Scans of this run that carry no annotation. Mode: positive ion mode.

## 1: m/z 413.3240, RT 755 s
INTENSE [over 20%]: 413.323
MODERATE [5 to 20%]: 303.332
FAINT [up to 5%]: 92.128, 323.788, 349.188, 395.717

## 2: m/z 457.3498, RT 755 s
INTENSE [over 20%]: 457.350
MODERATE [5 to 20%]: 184.980
FAINT [up to 5%]: 91.124, 97.063, 161.147, 167.943, 184.889, 277.093, 303.330, 435.458, 442.517

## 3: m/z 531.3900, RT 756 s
INTENSE [over 20%]: 90.977, 531.387
MODERATE [5 to 20%]: 158.964, 190.971, 226.952
FAINT [up to 5%]: 50.929, 59.042, 64.895, 69.032, 79.912, 121.912, 133.137, 175.028, 227.756, 230.052, 267.109, 272.826, 414.442

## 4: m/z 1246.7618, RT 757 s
INTENSE [over 20%]: 90.977, 158.964, 226.952, 362.926, 430.914
MODERATE [5 to 20%]: 294.939, 498.902
FAINT [up to 5%]: 303.325, 566.888, 634.875, 702.862

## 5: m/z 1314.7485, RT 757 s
INTENSE [over 20%]: 158.964, 226.952, 362.926, 430.914
MODERATE [5 to 20%]: 90.977, 294.939, 498.900, 566.889
FAINT [up to 5%]: 129.051, 409.666, 430.880, 634.875, 684.153

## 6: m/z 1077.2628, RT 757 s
INTENSE [over 20%]: 90.977, 158.964, 226.952, 1077.262
MODERATE [5 to 20%]: 294.938, 303.327, 362.927, 430.914
FAINT [up to 5%]: 110.907, 345.754, 348.920, 498.901, 598.678

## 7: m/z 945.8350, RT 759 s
INTENSE [over 20%]: 90.977, 129.988, 158.964, 197.975, 226.952, 265.962
MODERATE [5 to 20%]: 83.918, 106.142, 239.049, 294.939, 301.257, 362.926, 401.938, 430.913, 469.925, 474.453, 796.185, 860.091

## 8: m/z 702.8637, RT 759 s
INTENSE [over 20%]: 90.977, 158.964, 226.952
FAINT [up to 5%]: 294.939, 303.319, 362.926

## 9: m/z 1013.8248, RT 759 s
INTENSE [over 20%]: 90.977, 129.988, 158.964, 226.951, 265.962, 401.937
MODERATE [5 to 20%]: 123.139, 197.226, 197.975, 294.938, 362.925, 367.694, 430.914, 452.404, 469.923, 518.118, 590.130
FAINT [up to 5%]: 77.988

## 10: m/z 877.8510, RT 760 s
INTENSE [over 20%]: 90.977, 129.988, 158.964, 226.951, 265.962
MODERATE [5 to 20%]: 62.982, 95.980, 197.975, 220.784, 220.795, 362.927, 401.936, 430.912, 541.122, 621.169
FAINT [up to 5%]: 195.933, 757.422, 833.172

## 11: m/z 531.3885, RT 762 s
INTENSE [over 20%]: 90.977, 531.387
MODERATE [5 to 20%]: 158.964, 190.970, 303.335
FAINT [up to 5%]: 59.042, 64.978, 135.161, 154.877, 170.070, 194.987, 226.952, 447.470

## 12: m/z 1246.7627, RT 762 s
INTENSE [over 20%]: 90.977, 158.964, 226.952, 362.926, 430.914
MODERATE [5 to 20%]: 294.939, 498.901, 566.888
FAINT [up to 5%]: 303.328, 634.876, 702.863

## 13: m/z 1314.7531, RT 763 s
INTENSE [over 20%]: 158.964, 226.952, 362.926, 430.914
MODERATE [5 to 20%]: 90.977, 294.939, 498.902, 566.890
FAINT [up to 5%]: 125.946, 217.827, 217.841, 303.334, 362.900, 430.881, 634.876, 702.862, 742.921, 1187.786

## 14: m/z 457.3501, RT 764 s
INTENSE [over 20%]: 457.350
MODERATE [5 to 20%]: 184.980, 303.328
FAINT [up to 5%]: 74.097, 83.900, 110.041, 116.063, 189.825, 203.241, 212.247, 215.930, 220.035, 242.872, 252.967, 327.734

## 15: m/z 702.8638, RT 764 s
INTENSE [over 20%]: 90.977, 158.964, 226.952
MODERATE [5 to 20%]: 362.927
FAINT [up to 5%]: 294.939

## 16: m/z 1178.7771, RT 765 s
INTENSE [over 20%]: 90.977, 158.964, 226.952, 362.926, 430.914
MODERATE [5 to 20%]: 294.939, 498.901
FAINT [up to 5%]: 303.316, 303.336, 362.900, 566.890, 634.876

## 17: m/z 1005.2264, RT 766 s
INTENSE [over 20%]: 303.334, 1005.224
MODERATE [5 to 20%]: 89.917, 90.977, 174.923, 226.952, 319.267, 719.960, 726.221
FAINT [up to 5%]: 230.861, 288.991

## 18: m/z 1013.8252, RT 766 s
INTENSE [over 20%]: 90.977, 129.988, 158.964, 226.952, 265.962, 401.935
MODERATE [5 to 20%]: 197.975, 198.957, 362.926, 430.913, 450.771, 469.924
FAINT [up to 5%]: 93.013, 200.967, 276.275, 427.960, 771.799, 988.284

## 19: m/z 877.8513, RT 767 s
INTENSE [over 20%]: 90.977, 129.988, 158.964, 197.975, 226.952, 265.963, 303.333
MODERATE [5 to 20%]: 62.982, 176.196, 333.950, 362.926, 401.938, 635.550, 723.531
FAINT [up to 5%]: 109.105, 180.025, 291.246, 822.065

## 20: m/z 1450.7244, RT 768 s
INTENSE [over 20%]: 158.964, 226.952, 362.926, 430.914
MODERATE [5 to 20%]: 294.939, 498.901, 566.889
FAINT [up to 5%]: 212.917, 356.828, 379.243, 430.881, 634.873, 702.861, 739.380, 951.509, 1165.371, 1211.509

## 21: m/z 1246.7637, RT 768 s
INTENSE [over 20%]: 90.977, 158.964, 226.952, 362.926, 430.914
MODERATE [5 to 20%]: 294.939, 498.901, 566.888
FAINT [up to 5%]: 634.875, 702.861, 770.854

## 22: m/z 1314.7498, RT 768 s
INTENSE [over 20%]: 158.964, 226.952, 362.926, 430.914
MODERATE [5 to 20%]: 90.977, 217.841, 294.939, 498.902, 566.889
FAINT [up to 5%]: 303.331, 362.900, 430.881, 634.875, 702.863

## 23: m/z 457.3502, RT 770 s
INTENSE [over 20%]: 457.350
MODERATE [5 to 20%]: 184.889, 184.980, 216.846, 216.859, 303.336
FAINT [up to 5%]: 74.097, 243.307, 284.157, 303.319, 450.488

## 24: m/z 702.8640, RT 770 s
INTENSE [over 20%]: 90.977, 158.964, 226.951
MODERATE [5 to 20%]: 362.926
FAINT [up to 5%]: 294.939

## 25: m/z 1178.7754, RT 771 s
INTENSE [over 20%]: 90.977, 158.964, 226.952, 362.926, 430.914
MODERATE [5 to 20%]: 294.939, 498.901
FAINT [up to 5%]: 303.330, 566.889, 634.873

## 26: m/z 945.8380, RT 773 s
INTENSE [over 20%]: 90.977, 129.988, 158.964, 226.952, 265.962, 303.328
MODERATE [5 to 20%]: 197.975, 305.955, 333.948, 362.927, 401.937, 425.443, 701.038
FAINT [up to 5%]: 587.056, 719.956, 834.558

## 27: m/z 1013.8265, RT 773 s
INTENSE [over 20%]: 90.977, 129.988, 158.964, 197.975, 226.952, 265.962, 401.938
MODERATE [5 to 20%]: 333.950, 362.926, 430.912, 452.769, 571.464, 845.253
FAINT [up to 5%]: 121.885, 442.515, 607.635, 719.419, 784.195

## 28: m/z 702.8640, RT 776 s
INTENSE [over 20%]: 90.977, 158.964, 226.952
FAINT [up to 5%]: 217.171, 294.939, 362.926

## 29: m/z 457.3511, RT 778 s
INTENSE [over 20%]: 457.350
MODERATE [5 to 20%]: 184.979, 303.321
FAINT [up to 5%]: 70.001, 74.097, 117.052, 140.047, 153.111, 184.889, 243.206, 295.333, 303.338, 315.033

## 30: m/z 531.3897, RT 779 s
INTENSE [over 20%]: 90.977, 531.387
MODERATE [5 to 20%]: 158.964, 190.970
FAINT [up to 5%]: 59.042, 82.973, 191.179, 226.951, 251.068, 326.945, 452.288, 511.672

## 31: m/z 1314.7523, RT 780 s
INTENSE [over 20%]: 158.964, 226.952, 362.926, 430.914
MODERATE [5 to 20%]: 90.977, 294.939, 498.901, 566.888
FAINT [up to 5%]: 303.328, 362.900, 634.877, 702.865, 770.851

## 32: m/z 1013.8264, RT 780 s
INTENSE [over 20%]: 90.977, 129.988, 158.964, 226.952, 265.962, 362.926, 401.936
MODERATE [5 to 20%]: 154.201, 197.975, 272.242, 303.321, 412.490, 430.914, 469.926, 968.494
FAINT [up to 5%]: 316.189, 530.492, 531.635

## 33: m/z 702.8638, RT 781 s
INTENSE [over 20%]: 90.977, 158.964, 226.952
MODERATE [5 to 20%]: 362.927
FAINT [up to 5%]: 217.171, 294.939

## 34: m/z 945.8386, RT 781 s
INTENSE [over 20%]: 90.977, 129.988, 158.964, 226.952, 265.962
MODERATE [5 to 20%]: 197.975, 253.216, 301.158, 303.336, 362.927, 401.937, 430.914, 469.926, 568.157, 815.990, 870.085
FAINT [up to 5%]: 628.174, 878.748

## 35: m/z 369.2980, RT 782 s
INTENSE [over 20%]: 369.298
MODERATE [5 to 20%]: 303.331
FAINT [up to 5%]: 105.070, 119.119, 356.943

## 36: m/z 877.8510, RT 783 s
INTENSE [over 20%]: 90.977, 129.988, 158.964, 226.952, 265.962
MODERATE [5 to 20%]: 62.982, 197.975, 198.957, 333.948, 362.927, 401.937
FAINT [up to 5%]: 76.879, 115.874, 287.027, 547.911, 664.939, 680.739, 767.470

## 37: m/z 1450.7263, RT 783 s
INTENSE [over 20%]: 158.964, 226.952, 362.926, 430.914
MODERATE [5 to 20%]: 217.151, 498.901, 566.888, 634.875
FAINT [up to 5%]: 196.928, 250.039, 294.939, 303.332, 471.501, 631.842, 702.862, 770.852, 1063.372, 1177.757

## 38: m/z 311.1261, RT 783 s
INTENSE [over 20%]: 142.939, 175.034, 311.126
FAINT [up to 5%]: 54.081, 57.956, 62.041, 106.912, 106.951, 164.037, 261.808

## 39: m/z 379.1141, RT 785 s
INTENSE [over 20%]: 142.939, 311.126
MODERATE [5 to 20%]: 90.977, 106.951, 175.035
FAINT [up to 5%]: 93.983, 110.118, 112.126, 174.938, 175.044, 223.935, 354.176

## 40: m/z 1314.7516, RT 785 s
INTENSE [over 20%]: 90.977, 158.964, 226.952, 362.926, 430.914
MODERATE [5 to 20%]: 217.185, 294.939, 498.901, 566.889
FAINT [up to 5%]: 303.325, 634.875, 702.860, 770.851

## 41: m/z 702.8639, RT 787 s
INTENSE [over 20%]: 90.977, 158.964, 226.952
MODERATE [5 to 20%]: 362.926
FAINT [up to 5%]: 217.172, 294.939

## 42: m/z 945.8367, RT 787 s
INTENSE [over 20%]: 90.977, 129.988, 158.964, 226.952, 265.962, 401.937
MODERATE [5 to 20%]: 97.966, 197.975, 333.950, 362.926, 455.556, 469.924
FAINT [up to 5%]: 161.863, 201.186, 218.822, 254.983, 619.304, 748.406

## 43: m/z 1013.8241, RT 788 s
INTENSE [over 20%]: 90.977, 129.988, 158.964, 226.952, 265.962, 401.937
MODERATE [5 to 20%]: 158.957, 197.975, 294.940, 303.328, 333.950, 362.926, 430.915, 469.924, 516.853, 562.176, 572.280, 662.743

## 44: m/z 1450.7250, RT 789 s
INTENSE [over 20%]: 158.964, 226.952, 362.926, 430.914
MODERATE [5 to 20%]: 294.939, 498.901, 566.888, 634.875
FAINT [up to 5%]: 303.325, 362.900, 430.880, 518.850, 575.768, 635.228, 702.861, 770.852, 1279.920, 1314.208

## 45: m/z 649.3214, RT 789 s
INTENSE [over 20%]: 529.371, 649.320
MODERATE [5 to 20%]: 90.977, 226.951, 303.321
FAINT [up to 5%]: 64.978, 67.936, 71.876, 74.097, 142.938, 150.131, 150.963, 158.964, 283.107, 485.344

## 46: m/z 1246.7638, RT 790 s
INTENSE [over 20%]: 90.977, 158.964, 226.952, 362.926, 430.914
MODERATE [5 to 20%]: 294.939, 498.902
FAINT [up to 5%]: 219.780, 362.900, 566.890, 634.877, 702.865

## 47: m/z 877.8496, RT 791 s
INTENSE [over 20%]: 90.977, 129.988, 158.964, 197.975, 226.951, 265.963
MODERATE [5 to 20%]: 74.097, 220.789, 220.801, 362.927, 401.937
FAINT [up to 5%]: 120.926, 132.827, 303.333, 387.024, 430.913, 468.104, 565.561

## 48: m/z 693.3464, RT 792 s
INTENSE [over 20%]: 573.398, 675.408, 693.344
MODERATE [5 to 20%]: 77.037, 90.977, 461.288, 479.299, 581.381
FAINT [up to 5%]: 77.045, 80.948, 142.939, 148.982, 158.964, 216.923, 226.952, 443.275, 501.319, 657.398

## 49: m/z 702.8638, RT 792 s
INTENSE [over 20%]: 90.977, 158.964, 226.952
MODERATE [5 to 20%]: 362.926
FAINT [up to 5%]: 217.179, 294.939

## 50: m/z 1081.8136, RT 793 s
INTENSE [over 20%]: 90.977, 129.988, 158.964, 226.951, 265.962, 362.927, 401.937
MODERATE [5 to 20%]: 144.945, 197.975, 294.939, 430.912, 469.924
FAINT [up to 5%]: 339.279, 433.246, 471.346, 621.218, 1078.492

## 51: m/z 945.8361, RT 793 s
INTENSE [over 20%]: 90.977, 129.988, 158.964, 197.975, 226.952, 265.962, 303.329
MODERATE [5 to 20%]: 362.927, 401.938, 430.915, 469.924
FAINT [up to 5%]: 108.114, 124.955, 294.941, 318.032, 383.199, 394.747

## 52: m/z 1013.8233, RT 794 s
INTENSE [over 20%]: 90.977, 129.988, 158.964, 226.952, 265.962, 401.936
MODERATE [5 to 20%]: 197.975, 294.939, 333.949, 362.926, 384.905, 430.913, 469.924, 577.552
FAINT [up to 5%]: 118.020, 399.197, 549.456, 910.780

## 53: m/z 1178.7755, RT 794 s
INTENSE [over 20%]: 90.977, 158.964, 226.952, 362.926, 430.914
MODERATE [5 to 20%]: 498.901
FAINT [up to 5%]: 294.939, 566.888, 634.875, 702.859

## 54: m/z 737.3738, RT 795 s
INTENSE [over 20%]: 737.373
MODERATE [5 to 20%]: 74.097, 90.977, 158.964, 226.951, 303.321, 617.424
FAINT [up to 5%]: 72.029, 75.100, 81.929, 81.932, 86.086, 142.939, 235.037, 240.785, 496.268, 716.197, 722.799

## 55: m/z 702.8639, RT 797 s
INTENSE [over 20%]: 90.977, 158.964, 226.951
MODERATE [5 to 20%]: 362.926
FAINT [up to 5%]: 294.939

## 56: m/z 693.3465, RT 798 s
INTENSE [over 20%]: 573.397, 693.344
MODERATE [5 to 20%]: 461.287, 675.407
FAINT [up to 5%]: 77.037, 90.977, 158.964, 216.922, 226.952, 239.086, 303.320, 303.342, 479.297, 501.316, 529.368, 568.254, 599.390, 657.394

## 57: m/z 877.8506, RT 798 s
INTENSE [over 20%]: 90.977, 129.988, 158.964, 226.951, 265.962
MODERATE [5 to 20%]: 62.982, 197.975, 362.926, 401.937, 724.490
FAINT [up to 5%]: 129.844, 218.958, 296.747, 303.330, 479.307

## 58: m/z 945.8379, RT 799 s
INTENSE [over 20%]: 90.977, 129.988, 158.964, 197.975, 226.951, 265.962
MODERATE [5 to 20%]: 294.939, 362.926, 401.937, 430.914
FAINT [up to 5%]: 151.015, 211.258, 303.328, 346.415, 363.311, 495.846, 662.715

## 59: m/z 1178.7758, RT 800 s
INTENSE [over 20%]: 90.977, 158.964, 226.952, 362.926, 430.914
MODERATE [5 to 20%]: 294.939, 498.901
FAINT [up to 5%]: 303.323, 566.889, 634.874

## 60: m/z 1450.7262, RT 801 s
INTENSE [over 20%]: 158.964, 226.952, 362.926, 430.914
MODERATE [5 to 20%]: 294.939, 498.901, 566.888
FAINT [up to 5%]: 210.262, 221.791, 634.873, 678.649, 702.862

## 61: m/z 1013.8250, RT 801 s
INTENSE [over 20%]: 90.977, 129.988, 158.964, 226.952, 265.962, 362.926
MODERATE [5 to 20%]: 193.945, 197.975, 294.938, 399.072, 401.936, 430.914, 469.922, 826.014
FAINT [up to 5%]: 151.103, 306.843, 340.017

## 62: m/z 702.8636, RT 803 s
INTENSE [over 20%]: 90.977, 158.964, 226.951
MODERATE [5 to 20%]: 362.926
FAINT [up to 5%]: 294.939

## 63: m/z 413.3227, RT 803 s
INTENSE [over 20%]: 216.851, 413.323
MODERATE [5 to 20%]: 216.838, 303.321, 303.340
FAINT [up to 5%]: 63.093, 95.943, 144.875, 172.852, 189.069, 315.908, 390.841

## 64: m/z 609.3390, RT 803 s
INTENSE [over 20%]: 609.339
MODERATE [5 to 20%]: 64.978, 132.987, 200.953, 329.772, 454.903
FAINT [up to 5%]: 54.062, 120.854

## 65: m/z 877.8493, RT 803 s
INTENSE [over 20%]: 90.977, 129.988, 158.964, 197.975, 226.952, 265.962
MODERATE [5 to 20%]: 198.956, 294.939, 303.332, 362.926, 401.936, 430.914, 469.925, 619.537
FAINT [up to 5%]: 62.982, 95.072, 184.202, 350.224

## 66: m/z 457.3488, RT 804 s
INTENSE [over 20%]: 457.350
MODERATE [5 to 20%]: 74.097, 184.889, 303.321
FAINT [up to 5%]: 68.941, 81.914, 123.019, 199.181, 303.339, 355.727

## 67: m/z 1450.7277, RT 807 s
INTENSE [over 20%]: 158.964, 226.951, 362.926, 430.913
MODERATE [5 to 20%]: 294.939, 498.901, 566.887, 634.877
FAINT [up to 5%]: 104.852, 167.006, 210.889, 362.859, 572.622, 702.862, 728.265, 770.849, 838.837, 1008.764

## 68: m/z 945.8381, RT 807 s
INTENSE [over 20%]: 90.977, 129.988, 158.964, 226.952, 265.962, 303.332
MODERATE [5 to 20%]: 197.975, 294.938, 362.926, 401.937
FAINT [up to 5%]: 65.920, 69.031, 149.876, 198.957, 284.234, 541.387, 632.932, 719.843

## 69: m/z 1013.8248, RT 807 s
INTENSE [over 20%]: 90.977, 129.988, 158.964, 226.952, 265.962
MODERATE [5 to 20%]: 113.894, 197.975, 340.017, 362.926, 387.063, 401.938, 430.914, 469.924, 488.187, 687.368
FAINT [up to 5%]: 93.030, 326.928, 437.313

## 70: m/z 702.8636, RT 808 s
INTENSE [over 20%]: 90.977, 158.964, 226.952
FAINT [up to 5%]: 220.215, 294.939, 362.926

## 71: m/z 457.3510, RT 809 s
INTENSE [over 20%]: 457.350
MODERATE [5 to 20%]: 184.889, 184.980, 216.862, 216.875, 303.321
FAINT [up to 5%]: 133.040, 148.028, 209.996, 261.130, 303.339, 374.865, 440.943

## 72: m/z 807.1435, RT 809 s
INTENSE [over 20%]: 467.205
MODERATE [5 to 20%]: 198.965, 242.955, 311.090, 355.080, 399.179
FAINT [up to 5%]: 62.982

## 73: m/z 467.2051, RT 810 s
INTENSE [over 20%]: 62.982, 198.965, 242.955, 311.090, 355.080, 467.205
FAINT [up to 5%]: 51.911, 51.912, 116.993, 126.944, 132.987, 224.944, 337.069, 352.116, 399.178

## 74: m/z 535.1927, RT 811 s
INTENSE [over 20%]: 198.965, 311.090, 355.080, 467.205
MODERATE [5 to 20%]: 62.982, 242.955
FAINT [up to 5%]: 51.911, 224.944, 399.178

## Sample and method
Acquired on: Q Exactive HF
Preparation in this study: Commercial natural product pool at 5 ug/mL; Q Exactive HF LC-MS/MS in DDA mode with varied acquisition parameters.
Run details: dose: 5 ug/mL; method: DDA, MS2 resolution 30K; material: commercial natural products pool
Data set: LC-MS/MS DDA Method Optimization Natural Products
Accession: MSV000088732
